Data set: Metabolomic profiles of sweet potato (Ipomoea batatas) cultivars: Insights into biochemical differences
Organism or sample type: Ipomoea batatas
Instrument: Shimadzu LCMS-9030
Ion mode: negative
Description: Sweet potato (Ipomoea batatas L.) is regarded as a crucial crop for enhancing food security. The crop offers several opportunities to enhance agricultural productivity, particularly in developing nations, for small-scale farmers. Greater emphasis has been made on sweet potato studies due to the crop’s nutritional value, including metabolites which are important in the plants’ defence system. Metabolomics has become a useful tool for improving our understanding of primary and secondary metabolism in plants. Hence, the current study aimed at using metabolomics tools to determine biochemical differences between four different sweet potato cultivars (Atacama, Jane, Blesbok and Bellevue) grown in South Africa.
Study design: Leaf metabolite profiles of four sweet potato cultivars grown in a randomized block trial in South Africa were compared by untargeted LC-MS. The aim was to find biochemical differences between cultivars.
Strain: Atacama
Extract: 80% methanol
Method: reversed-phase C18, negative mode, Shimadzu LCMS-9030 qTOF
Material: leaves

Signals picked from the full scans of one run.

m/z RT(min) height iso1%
450.0043 8.61 1.3e3 -
446.9008 8.61 1.2e3 -
444.1894 8.61 1.2e3 -
444.2877 8.61 1.7e3 -
952.4241 8.61 1.5e3 -
445.6046 8.61 1.4e3 -
451.0538 8.61 1.3e3 67
448.6188 8.62 4.4e3 -
449.0216 8.62 2.8e3 -
451.2562 8.62 1.9e3 -
445.2942 8.62 1.8e3 67
445.1006 8.62 1.3e3 -
445.7292 8.62 1.2e3 -
550.1824 8.62 2.5e3 -
753.5077 8.62 1.3e3 -
446.1460 8.62 1.2e3 -
449.2239 8.63 2.7e3 -
444.9998 8.63 1.2e3 -
445.6507 8.63 1.1e3 -
449.9771 8.63 1.1e3 -
531.1778 8.63 1.9e3 -
447.0754 8.63 1.9e3 -
444.2023 8.63 1.2e3 -
449.1192 8.63 3.2e3 -
402.1642 8.63 1.6e3 -
444.0958 8.63 1.4e3 -
450.6168 8.63 1.3e3 -
893.4873 8.64 2.4e3 -
446.1883 8.64 2.0e3 -
523.1653 8.64 2.0e3 -
449.8616 8.64 1.4e3 -
421.7141 8.64 1.3e3 -
542.1358 8.64 1.1e3 -
447.1573 8.64 3.3e3 -
446.9675 8.64 1.9e3 -
445.3959 8.64 1.5e3 -
953.4272 8.64 1.1e3 -
449.5980 8.65 3.1e3 -
509.2893 8.65 2.8e3 -
184.9794 8.65 1.4e3 -
504.1594 8.65 1.2e3 -
573.1230 8.65 1.2e3 -
540.1367 8.65 2.1e3 -
421.7397 8.65 1.3e3 -
448.4875 8.65 1.2e3 -
383.1904 8.66 2.0e3 -
444.8540 8.66 1.3e3 -
421.8961 8.66 1.1e3 -
412.1931 8.66 1.2e3 -
184.9826 8.66 1.1e3 -
445.6794 8.66 1.3e3 -
341.2704 8.67 1.5e3 -
422.7326 8.67 1.2e3 -
843.4823 8.67 2.3e3 -
445.3054 8.67 1.4e3 -
447.1110 8.68 1.8e3 -
489.2792 8.68 1.3e3 49
351.2522 8.68 1.1e3 -
447.0004 8.68 2.4e3 -
185.0220 8.68 2.8e3 -
424.2449 8.68 2.0e3 -
444.5108 8.68 1.4e3 -
445.0648 8.69 1.5e3 -
445.5736 8.69 1.3e3 -
445.3616 8.69 1.2e3 -
422.7060 8.69 1.1e3 -
844.4856 8.69 1.1e3 -
865.4637 8.69 1.9e3 -
431.1956 8.70 1.1e3 -
421.8775 8.70 1.2e3 -
449.7408 8.70 1.4e3 -
445.3785 8.70 1.2e3 -
423.0484 8.70 1.2e3 53
448.4407 8.71 2.4e3 -
445.5507 8.71 1.2e3 -
866.4677 8.71 1.1e3 -
447.1465 8.72 1.9e3 -
601.1864 8.72 3.6e3 40
809.4424 8.72 1.4e3 -
565.2322 8.72 1.3e3 -
446.9254 8.72 1.2e3 -
959.4670 8.72 1.2e3 -
447.0577 8.73 1.3e3 -
447.1354 8.73 1.5e3 -
447.0103 8.73 1.3e3 -
445.4690 8.74 1.1e3 -
587.1705 8.75 1.7e3 -
447.0806 8.75 1.3e3 -
445.1911 8.75 1.3e3 -
381.2322 8.75 3.1e3 26
447.6378 8.75 2.5e3 -
968.3911 8.76 1.3e3 -
532.2299 8.76 2.2e3 -
422.6834 8.76 1.9e3 -
964.3947 8.77 3.3e3 29
447.1632 8.77 1.8e3 -
341.1996 8.77 2.1e3 -
448.1642 8.77 1.5e3 -
962.3972 8.77 3.0e3 -
449.5974 8.77 1.4e3 -
